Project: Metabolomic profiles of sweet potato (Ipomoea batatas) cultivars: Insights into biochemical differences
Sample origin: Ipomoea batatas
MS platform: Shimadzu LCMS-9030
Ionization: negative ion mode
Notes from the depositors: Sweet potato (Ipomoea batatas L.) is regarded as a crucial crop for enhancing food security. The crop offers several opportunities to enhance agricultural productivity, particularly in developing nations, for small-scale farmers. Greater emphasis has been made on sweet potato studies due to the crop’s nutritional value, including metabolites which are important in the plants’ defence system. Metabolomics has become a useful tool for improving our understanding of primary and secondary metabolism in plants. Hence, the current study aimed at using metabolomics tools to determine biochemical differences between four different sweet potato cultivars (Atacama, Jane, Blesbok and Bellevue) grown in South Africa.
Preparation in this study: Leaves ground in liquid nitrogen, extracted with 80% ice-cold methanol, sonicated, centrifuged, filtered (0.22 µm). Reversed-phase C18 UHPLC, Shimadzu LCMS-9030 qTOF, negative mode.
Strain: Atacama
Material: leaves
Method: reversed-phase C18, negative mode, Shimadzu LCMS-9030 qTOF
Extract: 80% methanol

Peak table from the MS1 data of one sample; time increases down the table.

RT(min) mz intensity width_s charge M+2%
3.70 465.1051 1.8e3 5 - -
3.70 692.1608 1.8e3 8 - -
3.70 715.1299 1.7e3 7 1 -
3.70 897.1781 1.7e3 4 - -
3.70 737.1934 1.7e3 6 - -
3.70 992.2077 1.5e3 4 - -
3.70 721.1438 1.4e3 1 - -
3.70 664.1242 1.3e3 3 - -
3.70 932.2288 1.3e3 3 - -
3.70 929.2378 1.2e3 7 - -
3.70 265.0105 1.2e3 7 - -
3.70 372.0811 1.1e3 4 - -
3.70 365.1817 1.1e3 5 - -
3.70 626.3306 1.1e3 2 - -
3.70 562.6359 1.1e3 7 - -
3.70 468.1624 1.1e3 6 - -
3.70 949.1991 1.1e3 2 - -
3.71 239.0925 2.4e3 4 - -
3.71 724.1217 2.0e3 4 - -
3.71 619.1677 1.7e3 3 - -
3.71 625.5619 1.4e3 1 - -
3.71 626.9609 1.2e3 3 - -
3.71 203.0925 4.1e3 4 - -
3.71 626.0594 1.9e3 3 - -
3.71 247.0822 1.7e3 2 - -
3.71 779.2040 1.7e3 4 - -
3.71 791.1651 1.5e3 8 - -
3.71 625.7511 1.5e3 2 - -
3.71 626.7576 1.3e3 3 - -
3.71 283.0858 1.2e3 8 - -
3.72 998.2215 3.4e3 5 - -
3.72 483.1178 2.9e3 8 - -
3.72 931.2243 2.6e3 4 - -
3.72 369.1138 1.5e3 5 - -
3.72 261.1347 1.0e3 4 - -
3.72 375.1313 2.4e3 4 1 -
3.72 429.1786 1.6e3 4 - -
3.72 601.1775 1.5e3 5 - -
3.72 792.1746 1.4e3 7 - -
3.72 626.6663 1.3e3 3 3 -
